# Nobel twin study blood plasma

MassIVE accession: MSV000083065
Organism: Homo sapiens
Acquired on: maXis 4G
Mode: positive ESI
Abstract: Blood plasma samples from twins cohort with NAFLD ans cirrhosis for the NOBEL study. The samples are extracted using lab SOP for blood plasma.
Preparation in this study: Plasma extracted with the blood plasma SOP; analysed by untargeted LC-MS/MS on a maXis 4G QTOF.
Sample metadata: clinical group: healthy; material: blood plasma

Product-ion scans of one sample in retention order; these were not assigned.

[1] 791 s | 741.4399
STRONG, >15%: 741.4399 / 184.0743 | WEAK, <15%: 185.0770 / 125.0013 / 186.0763 / 282.2779 / 403.1918 / 271.1459 / 283.2806 / 509.1277 / 149.0462 / 166.0654 / 186.1224 / 578.9832 / 176.9837 / 271.1093 / 594.6978 / 241.9795 / 491.2490 / 602.5690 / 183.0601 / 302.0175 / 425.2054 / 300.0658 / 627.2266 / 225.0651 / 207.0353 / 263.1143

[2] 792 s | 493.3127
STRONG, >15%: 97.0624 / 195.1011 / 364.2389 / 253.1403 / 313.1892 / 83.0868 / 344.0408 / 295.1595 / 86.0977 / 489.8025 / 155.0385 / 309.0972 / 123.0388 / 147.1158 / 303.1485 / 433.4186 / 269.8183 / 296.2974 / 337.2691 / 476.2851 / 124.0828 / 127.0366 / 211.0959 / 354.8095 / 475.3256 / 287.1437 / 181.0787 / 282.2691

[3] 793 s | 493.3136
STRONG, >15%: 493.3156 / 487.8136 / 489.8007 | WEAK, <15%: 415.3961 / 363.7663 / 157.0021 / 336.7994 / 229.1217 / 462.2416 / 163.1499 / 366.0681 / 410.0483 / 491.3376 / 207.0804 / 308.1595 / 184.0753 / 433.2139 / 445.9477 / 491.3101 / 200.0809 / 467.8115 / 184.9170 / 301.1688 / 237.1152 / 297.7951 / 463.0434 / 275.0843 / 491.1913

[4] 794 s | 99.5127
STRONG, >15%: 97.0106 / 88.0047 / 89.0009 | WEAK, <15%: 79.9979 / 83.9964 / 78.9981 / 96.9814

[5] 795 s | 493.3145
STRONG, >15%: 493.3152 | WEAK, <15%: 217.0322 / 197.0872 / 109.1013 / 433.7734 / 470.7248 / 307.8231 / 247.0496 / 375.9454 / 490.8048 / 413.3190 / 491.4294 / 491.2525 / 161.0185 / 267.1932 / 137.0963 / 269.2452 / 234.1242 / 171.1012 / 208.1055 / 475.4376 / 471.8182 / 174.9940 / 339.3108 / 427.8013 / 137.1353 / 229.1153 / 243.0230

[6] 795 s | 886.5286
STRONG, >15%: 283.9998 / 882.4985 / 627.5224 / 268.0015 / 603.5308 / 184.0732 / 265.9894 / 305.9837 / 285.0014 / 355.0691 / 784.6074 / 625.5209 / 570.9757 / 590.3040 / 628.5344 / 883.4585 / 581.2944 / 93.0718 / 270.0108 / 102.0907 / 242.9323 / 361.2712 / 451.4023 / 591.3361 / 775.4034 / 550.2593 / 606.2780 / 221.0121

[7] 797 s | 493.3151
STRONG, >15%: 493.3185 | WEAK, <15%: 489.8062 / 487.8365 / 181.0895 / 257.8012 / 491.2554 / 119.0855 / 133.9755 / 193.0434 / 479.7099 / 343.8231 / 491.3310 / 491.3907 / 193.0798 / 261.7953 / 293.1339 / 316.8027 / 178.0835 / 426.8028 / 478.3270 / 82.9458 / 257.1353 / 285.8116 / 347.1454 / 477.2448 / 353.9784 / 421.1781 / 450.8280

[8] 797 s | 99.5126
STRONG, >15%: 97.0105 / 98.0073 / 88.0047 | WEAK, <15%: 79.0009 / 89.0013 / 87.8944 / 83.9948 / 83.9746 / 83.0555 / 94.9610 / 81.0320 / 88.0652 / 84.1044 / 93.0136

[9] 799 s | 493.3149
STRONG, >15%: 493.3127 | WEAK, <15%: 453.7912 / 281.1156 / 316.9623 / 123.0414 / 209.8879 / 113.0227 / 163.1459 / 367.1620 / 81.0733 / 109.1057 / 159.1152 / 259.1106 / 451.0229 / 325.1599 / 223.0916 / 121.0597 / 134.1188 / 203.1454 / 205.0833 / 271.1635 / 363.1703 / 491.4013 / 296.3403 / 197.0746 / 327.1375 / 404.8121 / 464.7498

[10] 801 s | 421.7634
STRONG, >15%: 337.1690 / 339.1639 / 86.0968 / 189.0026 / 419.2776 / 338.1762 / 125.0017 / 335.1509 / 205.0311 / 203.0229 / 111.0800 / 346.0028 / 360.1889 / 165.0025 / 287.1102 / 303.0496 / 281.0775 / 227.0598 / 159.1110 / 420.1914 / 190.9949 / 87.0467 / 239.0441 / 102.0900 / 184.0587 / 259.9944 / 151.0069 / 203.1040

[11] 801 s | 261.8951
STRONG, >15%: 261.8982 / 243.8873 / 215.8924 / 192.8730 / 238.8787 / 249.8927 / 212.8894 / 220.8693 / 233.9024 / 251.9116 / 107.0860 / 234.9017 / 238.0018 / 241.1483 / 243.8461 / 260.2069 / 142.0948 / 219.0491 / 175.1099 / 80.9477 / 229.0807 / 154.0816 / 123.0393 / 176.9842 / 218.9107 / 116.9705 / 260.1178 | WEAK, <15%: 161.1304

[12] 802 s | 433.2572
STRONG, >15%: 433.2544 | WEAK, <15%: 398.7533 / 214.0796 / 373.2655 / 113.0614 / 321.1287 / 123.0439 / 164.9885 / 416.2515 / 228.1311 / 137.0950 / 156.9941 / 184.0809 / 372.3256 / 241.0364 / 107.0825 / 337.1552 / 83.0831 / 143.0111 / 195.1237 / 279.0863 / 118.9826 / 123.0806 / 124.0880 / 157.0905 / 151.0704 / 189.0076 / 327.8388

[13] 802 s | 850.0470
STRONG, >15%: 808.0004 / 184.0746 | WEAK, <15%: 850.0467 / 809.0103 / 675.9783 / 248.9189 / 227.9271 / 693.9883 / 226.9140 / 299.9300 / 810.0247 / 677.0018 / 478.3375 / 228.9109 / 181.0908 / 139.1186 / 320.9241 / 359.9454 / 175.9844 / 290.9369 / 102.0931 / 401.9612 / 494.1743 / 847.6392 / 317.9409 / 353.3735 / 790.0380 / 119.0766

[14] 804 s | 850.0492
STRONG, >15%: 808.0015 / 184.0747 | WEAK, <15%: 850.0457 / 808.9968 / 675.9836 / 245.9368 / 846.6251 / 236.9619 / 355.0678 / 227.9240 / 248.9141 / 243.9422 / 847.4414 / 576.5317 / 299.0679 / 247.9285 / 285.0103 / 373.0988 / 299.9282 / 82.9163 / 847.5817 / 175.9946 / 246.9223 / 430.0910 / 372.1051 / 785.4434 / 212.9186 / 232.9221

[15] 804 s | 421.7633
STRONG, >15%: 337.1643 / 184.0737 / 86.0953 / 181.0205 / 419.1866 / 133.0971 / 339.1542 / 184.9883 / 231.9288 / 255.0792 / 344.1965 / 181.0558 / 123.0859 / 199.0093 / 109.1006 / 161.0806 / 293.1291 / 402.7368 / 209.0735 / 144.9953 / 217.1609 / 253.9958 / 167.0339 | WEAK, <15%: 187.0069 / 123.0435 / 189.0121 / 112.9933 / 137.0537

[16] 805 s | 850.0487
STRONG, >15%: 808.0046 / 184.0724 | WEAK, <15%: 850.0417 / 809.0026 / 245.9356 / 675.9800 / 810.0110 / 371.1037 / 846.6326 / 225.0439 / 431.9534 / 397.1705 / 299.0618 / 175.9908 / 234.9669 / 319.9359 / 246.9956 / 373.0997 / 234.9221 / 832.5778 / 847.6450 / 847.5967 / 348.9581 / 355.0734 / 212.9175 / 603.5391 / 519.1658 / 575.4959

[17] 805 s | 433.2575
STRONG, >15%: 433.2616 / 184.0749 | WEAK, <15%: 431.2268 / 136.0752 / 115.9576 / 183.0093 / 283.1145 / 287.1551 / 389.2855 / 401.3421 / 277.1424 / 420.3311 / 198.2306 / 249.0714 / 284.8862 / 422.2769 / 137.0563 / 225.1063 / 371.0807 / 431.3481 / 84.0546 / 393.2399 / 264.2744 / 271.1230 / 262.2192 / 378.1659 / 122.0712 / 196.9816

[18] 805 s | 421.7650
STRONG, >15%: 337.1667 / 163.0132 / 125.0000 / 203.0111 / 189.0031 / 184.0745 / 338.1757 / 198.9988 / 212.0612 / 174.9910 / 347.3356 / 187.0047 / 108.0947 / 181.0251 / 215.0091 / 236.0948 / 310.1591 / 349.2008 / 96.9524 / 401.7258 / 140.9870 / 175.9618 / 301.1000 / 203.0975 / 223.9986 / 395.7326 / 167.0134 / 333.1407

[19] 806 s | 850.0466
STRONG, >15%: 808.0018 / 184.0740 / 809.0041 / 850.0480 | WEAK, <15%: 245.9358 / 371.1005 / 810.0108 / 675.9857 / 847.6486 / 299.0593 / 299.9257 / 807.8666 / 212.9159 / 355.0703 / 635.9776 / 137.0579 / 227.9222 / 848.0809 / 445.1213 / 317.9334 / 322.9246 / 808.9271 / 246.9206 / 369.9621 / 187.1523 / 451.9615 / 185.0763 / 293.9752

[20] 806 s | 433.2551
STRONG, >15%: 433.2597 / 184.0721 / 424.3134 | WEAK, <15%: 269.1346 / 309.3320 / 426.3018 / 123.0462 / 219.0614 / 124.9991 / 155.0718 / 176.9872 / 411.6773 / 209.0821 / 128.9845 / 233.1153 / 387.1648 / 165.0993 / 197.0302 / 252.1599 / 343.1625 / 409.8797 / 186.9774 / 249.1040 / 370.1150 / 113.0974 / 203.0152 / 232.1293 / 255.0891

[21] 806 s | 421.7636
STRONG, >15%: 337.1671 / 184.0752 / 86.0947 / 339.1657 / 338.1664 / 176.9853 / 143.0066 / 185.0469 / 360.1869 / 165.0206 / 193.0513 / 169.0341 / 202.9472 / 189.0002 / 227.0373 / 392.2304 / 247.0922 / 193.0123 / 221.1143 / 318.1539 / 179.9798 / 285.0845 / 419.1524 / 419.2676 | WEAK, <15%: 123.0435 / 164.9929 / 361.8282 / 140.9867

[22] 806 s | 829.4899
STRONG, >15%: 184.0733 / 829.4911 / 125.0040 | WEAK, <15%: 304.9430 / 502.3273 / 123.0402 / 507.3585 / 255.1102 / 566.3216 / 209.0750 / 502.3510 / 786.6008 / 135.0694 / 827.4360 / 650.5961 / 825.5388 / 223.1734 / 352.0463 / 769.6878 / 366.1612 / 577.9072 / 137.1299 / 160.0096 / 563.3873 / 258.1110 / 265.9837 / 326.9619 / 527.0975

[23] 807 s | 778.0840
STRONG, >15%: 184.0744 / 693.9948 | WEAK, <15%: 125.0001 / 774.6300 / 736.0507 / 695.0082 / 778.0798 / 86.0980 / 775.6169 / 361.2722 / 443.2052

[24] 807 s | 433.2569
STRONG, >15%: 433.2556 / 184.0677 | WEAK, <15%: 178.9040 / 205.0863 / 431.3741 / 144.9921 / 121.1042 / 163.0143 / 207.1332 / 119.0856 / 132.9867 / 222.1784 / 249.0712 / 350.1547 / 158.9777 / 359.1570 / 85.0668 / 325.2086 / 101.0586 / 179.0119 / 219.0268 / 203.1776 / 309.1795 / 352.1859 / 190.0585 / 139.0759 / 273.2231 / 318.1928

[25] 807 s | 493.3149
STRONG, >15%: 493.3113 / 489.8070 / 107.0891 / 199.0936 / 211.0951 | WEAK, <15%: 184.0726 / 274.9938 / 147.0107 / 491.4582 / 160.1340 / 113.0588 / 265.1392 / 185.0781 / 318.7798 / 453.7894 / 152.0838 / 435.2544 / 370.7780 / 465.7817 / 148.9544 / 213.0086 / 255.1221 / 451.8066 / 318.8065 / 336.7991 / 193.0017 / 143.0298 / 181.0781

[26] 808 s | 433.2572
STRONG, >15%: 433.2560 | WEAK, <15%: 349.7162 / 184.0735 / 431.3771 / 193.8945 / 357.1714 / 426.3025 / 149.0074 / 313.7954 / 99.0434 / 145.0993 / 113.0656 / 253.1651 / 203.0888 / 264.2818 / 196.1061 / 431.3171 / 104.1066 / 268.1217 / 149.1009 / 300.9055 / 248.7558 / 304.0775 / 233.9278 / 389.1751 / 200.9987 / 227.1321 / 431.1902

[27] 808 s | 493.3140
STRONG, >15%: 493.3107 | WEAK, <15%: 415.8049 / 489.8164 / 149.0553 / 287.1059 / 169.0036 / 302.8112 / 349.2026 / 305.0666 / 318.7945 / 433.7036 / 334.1381 / 362.3413 / 200.9697 / 243.1298 / 249.8050 / 322.1447 / 432.2847 / 139.0768 / 155.0692 / 231.1343 / 184.0767 / 461.2230 / 316.7973 / 427.7256 / 134.9660 / 219.1267 / 312.9251

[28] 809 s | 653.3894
STRONG, >15%: 653.3868 | WEAK, <15%: 180.8813 / 405.2220 / 253.2601 / 302.3051 / 651.3455 / 223.1283 / 328.9011 / 615.4824 / 648.6626 / 139.0753 / 266.2749 / 279.2925 / 483.2018 / 355.0769 / 632.6555 / 650.3583 / 177.1114 / 359.0491 / 361.2426 / 371.1617 / 557.4626 / 574.3455 / 125.0568 / 280.1500 / 391.8369 / 519.2364 / 651.6240

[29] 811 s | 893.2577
STRONG, >15%: 355.0706 / 371.1014 / 299.0628 / 356.0692 / 359.0291 / 267.0044 / 445.1186 / 223.0636 / 285.0090 / 429.0905 / 149.0459 / 372.1026 / 357.0659 / 300.0595 / 167.0571 / 225.0444 | WEAK, <15%: 239.0956 / 360.0219 / 207.0302 / 373.1011 / 447.1161 / 147.0657 / 281.0516 / 504.0998 / 503.1143 / 446.1224 / 221.0822 / 268.9854

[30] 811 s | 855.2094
STRONG, >15%: 855.2059 / 356.0704 / 184.0724 / 809.0020 / 355.0708 / 285.0096 / 447.1239 / 373.1047 / 225.0437 / 299.0633 / 300.0574 / 446.1218 / 223.0611 / 267.0033 | WEAK, <15%: 343.0249 / 359.0308 / 374.0930 / 283.0629 / 505.1272 / 281.0558 / 358.0669 / 371.0999 / 286.0106 / 226.0396 / 357.0619 / 78.9735 / 227.0214 / 445.1297

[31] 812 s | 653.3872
STRONG, >15%: 653.3854 | WEAK, <15%: 632.6317 / 265.2723 / 184.0711 / 227.0833 / 155.0703 / 607.3868 / 651.3759 / 319.0806 / 295.0685 / 319.7770 / 278.2971 / 208.9158 / 315.1772 / 404.2006 / 353.1595 / 216.0603 / 266.2840 / 370.7997 / 650.6503 / 189.0847 / 324.2976 / 541.2819 / 202.0428 / 159.9840 / 492.1336 / 118.0872 / 232.1219

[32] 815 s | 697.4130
STRONG, >15%: 697.4142 | WEAK, <15%: 695.4711 / 97.0654 / 193.0854 / 179.0691 / 371.1060 / 576.3984 / 626.3224 / 651.4152 / 227.1419 / 284.0698 / 296.1275 / 183.0679 / 202.0930 / 231.1799 / 323.0904 / 447.2145 / 694.4797 / 359.0277 / 331.0924 / 367.2191 / 201.0984 / 585.2833 / 115.9631 / 167.1035 / 190.8098 / 209.0186 / 267.0877

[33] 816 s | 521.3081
STRONG, >15%: 521.3098 | WEAK, <15%: 299.0605 / 300.0652 / 184.0735 / 297.1301 / 359.0267 / 351.1913 / 519.3017 / 167.0538 / 407.7247 / 192.0927 / 101.0629 / 153.1295 / 207.0324 / 151.0415 / 321.1031 / 149.0490 / 450.2218 / 301.0705 / 139.0410 / 215.1340 / 190.1192 / 233.2306 / 463.2320 / 179.0654 / 112.0499 / 226.0644 / 256.0559

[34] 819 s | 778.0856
STRONG, >15%: 184.0734 / 694.0022 | WEAK, <15%: 736.0326 / 124.9999 / 166.0606 / 153.0031 / 694.9938 / 575.5059 / 146.9778 / 778.0849 / 152.0538 / 471.8209 / 477.1990 / 221.1455 / 455.0190 / 193.0190 / 317.9376 / 683.1656 / 484.6717 / 209.9104 / 471.2181 / 607.5371 / 181.9536 / 775.2632 / 449.9449 / 774.5848 / 211.0001 / 341.2013

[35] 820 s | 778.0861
STRONG, >15%: 184.0737 / 693.9926 | WEAK, <15%: 736.0361 / 125.0008 / 185.0750 / 774.6075 / 190.9009 / 146.9841 / 390.2806 / 695.0019 / 775.6453 / 775.5584 / 95.0854 / 449.9510 / 775.5970 / 322.3460 / 115.0960 / 501.9553 / 113.0599 / 209.1172 / 189.9929 / 361.2721 / 228.9052 / 153.0466 / 541.9667 / 557.6403 / 87.9764 / 307.3000

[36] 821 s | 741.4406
STRONG, >15%: 741.4407 / 184.0750 | WEAK, <15%: 124.9986 / 123.0406 / 629.3138 / 367.2142 / 259.0794 / 183.1037 / 86.0993 / 309.1316 / 283.1208 / 155.0262 / 156.0730 / 228.9945 / 131.0721 / 119.0867 / 301.0681 / 677.4603 / 683.5765 / 227.0501 / 248.9865 / 123.1155 / 165.0927 / 241.8854 / 245.0537 / 477.2447 / 492.2365 / 137.0577

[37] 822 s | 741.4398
STRONG, >15%: 741.4404 / 184.0734 | WEAK, <15%: 167.0605 / 299.0669 / 125.0025 / 209.0730 / 722.9960 / 359.0298 / 282.2849 / 97.0992 / 337.1628 / 458.2556 / 185.0754 / 293.1073 / 191.0990 / 221.0813 / 267.0872 / 197.0071 / 313.1010 / 195.1418 / 217.1120 / 317.1646 / 531.4982 / 602.1995 / 177.0878 / 228.0931 / 178.9062 / 288.1146

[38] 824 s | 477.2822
STRONG, >15%: 477.2782 | WEAK, <15%: 419.2209 / 179.1094 / 184.0763 / 421.2059 / 475.2038 / 190.1313 / 240.9491 / 170.0569 / 143.0774 / 307.1149 / 169.0358 / 305.2366 / 475.2561 / 82.9420 / 149.0661 / 262.1917 / 336.9781 / 393.8071 / 81.0710 / 203.1796 / 253.1069 / 391.7699 / 239.8874 / 99.0430 / 171.0103 / 241.2267 / 300.7849

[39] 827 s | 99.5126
STRONG, >15%: 97.0098 / 88.0036 | WEAK, <15%: 98.0069 / 89.0036 / 80.9991 / 78.9972 / 96.9796 / 96.9679 / 93.0023 / 97.9552

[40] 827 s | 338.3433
STRONG, >15%: 338.3454 / 321.3125 / 285.1742 / 187.0102 / 183.0174 / 100.0755 / 209.0779 / 210.2001 / 97.1036 | WEAK, <15%: 83.0831 / 113.0603 / 226.2152 / 319.1526 / 320.2419 / 114.0909 / 193.0828 / 244.1379 / 121.1016 / 81.0699 / 85.1029 / 212.2089 / 321.1688 / 184.1766 / 278.1441 / 216.8696 / 297.7330

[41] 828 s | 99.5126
STRONG, >15%: 97.0093 / 88.0059 / 98.0044 / 78.9987 | WEAK, <15%: 79.9972 / 83.9952 / 89.0043 / 76.9312 / 87.9375

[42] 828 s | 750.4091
STRONG, >15%: 709.3808 / 184.0733 / 711.3793 / 710.3875 / 712.3823 / 693.3519 / 185.0783 | WEAK, <15%: 696.3433 / 746.5671 / 191.1469 / 747.6229 / 747.5648 / 361.2726 / 709.3145 / 190.8999 / 447.1609 / 695.3527 / 653.3163 / 748.5429 / 471.1508 / 367.3495 / 213.1253 / 551.3209 / 447.1217 / 92.9494 / 125.0014 / 190.1681 / 387.2118

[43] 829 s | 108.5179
STRONG, >15%: 106.0145 / 88.0031 / 98.0090 / 97.0089

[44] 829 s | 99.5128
STRONG, >15%: 88.0053 / 97.0102 / 79.0003 | WEAK, <15%: 98.0016 / 89.0019

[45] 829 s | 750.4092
STRONG, >15%: 709.3765 / 184.0734 / 711.3846 / 710.3832 / 712.3829 / 748.5930 / 693.3470 | WEAK, <15%: 653.3182 / 696.3599 / 695.3578 / 747.5789 / 109.1031 / 331.1480 / 185.0727 / 709.2936 / 387.2203 / 713.3938 / 190.9036 / 191.1416 / 489.0701 / 315.0569 / 637.2952 / 746.5963 / 317.1752 / 352.4041 / 317.0518 / 748.5120 / 410.2471

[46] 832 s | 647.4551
STRONG, >15%: 647.4496 / 632.6399 / 264.2662 / 265.2697 / 441.2906 / 143.0683 / 147.1151 / 291.1143 / 633.6294 / 347.1830 / 235.0524 / 645.5772 | WEAK, <15%: 581.3009 / 252.2666 / 222.1669 / 341.1636 / 95.0850 / 630.6270 / 284.8217 / 259.1099 / 87.0449 / 331.0193 / 255.1381 / 266.2868 / 83.0214 / 296.2382 / 363.2516 / 603.6166

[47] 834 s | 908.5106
STRONG, >15%: 305.9799 / 908.5120 | WEAK, <15%: 104.1106 / 906.4894 / 306.9858 / 265.9908 / 303.9888 / 283.0182 / 307.9830 / 327.1037 / 742.4439 / 184.0750 / 146.9823 / 502.3445 / 845.9888 / 603.5274 / 357.2380 / 239.1040 / 356.9087 / 211.0117 / 242.9312 / 487.2254 / 389.3867 / 204.9002 / 227.0257 / 315.9516 / 741.4386 / 798.7340

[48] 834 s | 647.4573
STRONG, >15%: 647.4590 / 264.2690 / 632.6381 / 235.0527 | WEAK, <15%: 633.6450 / 441.2913 / 265.2734 / 347.1709 / 291.1187 / 189.1632 / 438.9613 / 631.6525 / 83.0526 / 614.6270 / 411.2450 / 83.0839 / 282.2800 / 294.2814 / 133.1028 / 591.4159 / 396.9559 / 251.1267 / 369.4115 / 612.5953 / 631.3506 / 238.2561 / 252.2644 / 266.2756

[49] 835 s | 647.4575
STRONG, >15%: 647.4617 / 264.2690 / 235.0508 / 347.1752 / 632.6469 / 441.2859 / 282.2780 / 291.1208 / 645.3101 | WEAK, <15%: 196.1057 / 139.0422 / 85.1040 / 119.0888 / 123.0840 / 351.3590 / 120.0365 / 613.6241 / 492.2849 / 587.5729 / 296.1186 / 380.7588 / 518.3193 / 614.6186 / 247.8278 / 184.0720 / 369.3428 / 371.1595 / 208.9149

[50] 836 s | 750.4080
STRONG, >15%: 709.3824 / 711.3812 / 710.3859 / 712.3817 | WEAK, <15%: 184.0739 / 693.3532 / 694.3505 / 695.3563 / 331.1439 / 713.3762 / 471.1543 / 677.3182 / 696.3432 / 747.6003 / 387.2019 / 746.6257 / 472.1625 / 489.1884 / 190.9036 / 487.1788 / 653.3155 / 332.1469 / 301.0295 / 237.1024 / 748.5920 / 315.0562

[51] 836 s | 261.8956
STRONG, >15%: 192.8764 / 244.8792 / 210.8826 / 230.8808 / 243.1852 / 251.9104 / 238.8793 / 215.8656 / 116.9736 / 115.9634 / 239.8659 / 237.9988 / 205.0822 / 226.8792 / 213.8709 / 235.9174 / 230.8548 / 117.9609 / 174.9947 / 236.9135 / 234.0348 | WEAK, <15%: 202.8539
